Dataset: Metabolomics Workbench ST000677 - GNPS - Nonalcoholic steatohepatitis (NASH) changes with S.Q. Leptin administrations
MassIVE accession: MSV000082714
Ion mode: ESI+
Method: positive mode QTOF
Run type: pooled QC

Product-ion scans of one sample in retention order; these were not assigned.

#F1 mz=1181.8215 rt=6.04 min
mz	Abund
1181.8197	100
804.5483	30
778.5344	23
802.5433	13
805.5618	11
779.5402	10
751.5764	6
803.5595	4
828.5433	4
829.5513	4
752.5794	4
803.5314	3
725.5522	3
745.4824	3
828.5789	2
726.5768	2
719.4633	2
743.4683	2
621.4828	2
769.4578	1
727.5599	1
596.4660	1
828.6047	1
1178.0529	1
719.4934	1
790.5323	1
568.5192	1
725.5900	1

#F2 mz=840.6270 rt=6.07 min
mz	Abund
782.5729	100
840.6256	23
184.0737	10

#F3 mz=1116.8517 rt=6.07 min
mz	Abund
1116.8392	100
725.5614	33
751.5739	26
752.5829	18
726.5625	15
778.5280	5
805.5550	5
804.5437	5
753.5928	4
666.4990	3
667.4885	3
804.5775	2
692.5112	2
693.5143	2
666.4584	2
779.5372	2
542.4984	2
728.5272	1
745.4955	1
568.5234	1
753.5665	1
802.5372	1
569.5133	1
719.4747	1

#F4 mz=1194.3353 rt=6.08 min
mz	Abund
1194.3307	100
804.5559	31
828.5538	19
778.5431	16
802.5448	9
751.5776	4
745.4812	4
805.5467	4
621.4983	3
752.5637	3
770.4864	2
830.5681	2
725.5738	2
803.5297	1
778.5803	1
829.5683	1
726.5435	1
619.4705	1
769.4672	1

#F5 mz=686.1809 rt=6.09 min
mz	Abund
686.1840	100
355.0709	57
371.0997	41
281.0496	21
429.0904	14
297.0850	12
266.9985	8
223.0605	7
391.2815	6
669.1555	5
341.0146	4
373.0727	4
149.0244	4
207.0315	3
447.0953	2

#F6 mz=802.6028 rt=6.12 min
mz	Abund
744.5536	100
743.4598	37
619.4669	35
184.0726	14
219.1758	7

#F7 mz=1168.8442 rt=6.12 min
mz	Abund
1168.8389	100
751.5729	30
804.5492	19
752.5806	6
778.5422	5
725.5624	4
804.5894	4
805.5405	4
828.5439	3
728.5261	3
829.5529	3
802.5351	2
727.5512	2
568.5054	2
828.5870	2
754.5334	2
727.5845	2
1138.7867	2
666.4559	2
692.5249	2
753.5789	2
792.5408	1
779.5286	1
778.5819	1
745.4809	1
830.5748	1
782.5792	1
728.5870	1

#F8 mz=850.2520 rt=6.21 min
mz	Abund
850.2509	100
355.0704	28
371.1015	23
445.1224	15
815.2143	13
429.0904	11
341.0184	7
281.0510	6
503.1063	4
519.1406	3
266.9976	3
297.0799	3
223.0638	2
577.1425	2
184.0737	2
415.0415	2
732.5546	1
221.0849	1

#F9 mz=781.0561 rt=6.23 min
mz	Abund
184.0728	100
781.0609	70
754.5413	50
732.5582	45
755.5379	36
733.5517	22
733.5786	10
646.4844	10
769.4965	7
721.4891	6
645.4911	4
695.4727	4
550.3193	4
696.4467	4
185.0731	4
770.5039	4
696.4839	4
478.3353	3
778.0907	3
623.4855	3

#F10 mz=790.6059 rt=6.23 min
mz	Abund
732.5562	100
184.0731	28
649.5300	4

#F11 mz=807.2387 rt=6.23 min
mz	Abund
184.0735	100
185.0762	16
804.9997	7
125.0000	6

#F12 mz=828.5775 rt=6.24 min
mz	Abund
769.4810	100
645.4872	79
623.5070	9
770.5726	7
825.9156	3

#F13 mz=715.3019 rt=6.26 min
mz	Abund
574.4832	100
184.0710	41
573.4957	23
185.0834	11

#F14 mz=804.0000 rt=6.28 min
mz	Abund
745.4791	100
621.4847	84
184.0728	32
782.5723	30
783.5749	26
758.5701	15
599.5041	7
784.5783	7
185.0769	4
146.9802	3
801.9863	3

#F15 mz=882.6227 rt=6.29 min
mz	Abund
605.5492	100
782.5736	13
865.5828	13

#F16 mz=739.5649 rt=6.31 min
mz	Abund
739.5697	100
680.5034	26
556.5067	14
598.5024	1

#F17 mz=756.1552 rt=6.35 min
mz	Abund
184.0742	100
185.0754	9

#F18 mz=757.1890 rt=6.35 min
mz	Abund
184.0731	100
185.0762	5
755.5674	4
496.3524	3

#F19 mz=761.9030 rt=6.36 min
mz	Abund
184.0732	100
185.0762	53
186.0776	40
759.1490	8
187.0804	6
124.9998	3

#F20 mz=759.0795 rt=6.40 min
mz	Abund
184.0733	100
125.0002	11
756.1566	6
185.0749	5
86.0978	5
496.3392	4

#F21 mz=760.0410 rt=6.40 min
mz	Abund
184.0734	100
185.0760	31
125.0002	8
757.1527	5
86.0977	3

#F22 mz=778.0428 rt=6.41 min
mz	Abund
778.0453	100
502.3290	11
579.5280	11
478.3316	8
575.5021	5
184.0741	4
503.3274	4
479.3421	3
649.9117	2
649.4313	2
605.5582	2
576.5047	2
758.5596	2
664.2625	1
738.4485	1
443.2610	1
649.9446	1
738.4692	1
775.5519	1
637.9259	1
478.2602	1
759.5829	1
758.5915	1
748.5428	1
576.5346	1
759.5556	1
521.7960	1
575.5417	1

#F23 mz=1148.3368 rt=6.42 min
mz	Abund
780.5532	100
758.5705	70
1148.3422	31
721.4849	7
781.5416	4
184.0752	4
759.5779	4

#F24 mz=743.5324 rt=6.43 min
mz	Abund
184.0728	100
602.5131	45
600.5090	8
601.5065	7
725.5880	4
601.5331	4
599.5052	4

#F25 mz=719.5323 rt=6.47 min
mz	Abund
184.0729	100
578.5106	96
719.5309	55
577.5093	26
576.5086	22
185.0753	10
186.0791	4

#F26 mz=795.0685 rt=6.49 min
mz	Abund
579.5363	100
784.5910	36
184.0735	27
778.5594	25
780.5573	19
782.5729	16
785.5934	14
758.5720	14
781.5556	13
759.5690	13
783.5602	9
786.5826	8
795.0698	7
771.4987	5
185.0756	4
653.5582	4
747.5114	4
772.5030	4
721.4734	3
623.5130	3
787.5952	3

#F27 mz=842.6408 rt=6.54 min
mz	Abund
784.5871	100
842.6379	24
184.0724	10

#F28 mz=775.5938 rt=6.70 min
mz	Abund
386.2781	100
385.2741	83
390.2769	50
634.5267	50
184.0724	44
391.2816	40
185.0765	15
186.0780	11
509.2889	7
757.5402	7
508.2845	6

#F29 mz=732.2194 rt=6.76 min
mz	Abund
184.0728	100
185.0759	6

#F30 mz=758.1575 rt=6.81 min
mz	Abund
184.0739	100
185.0771	3
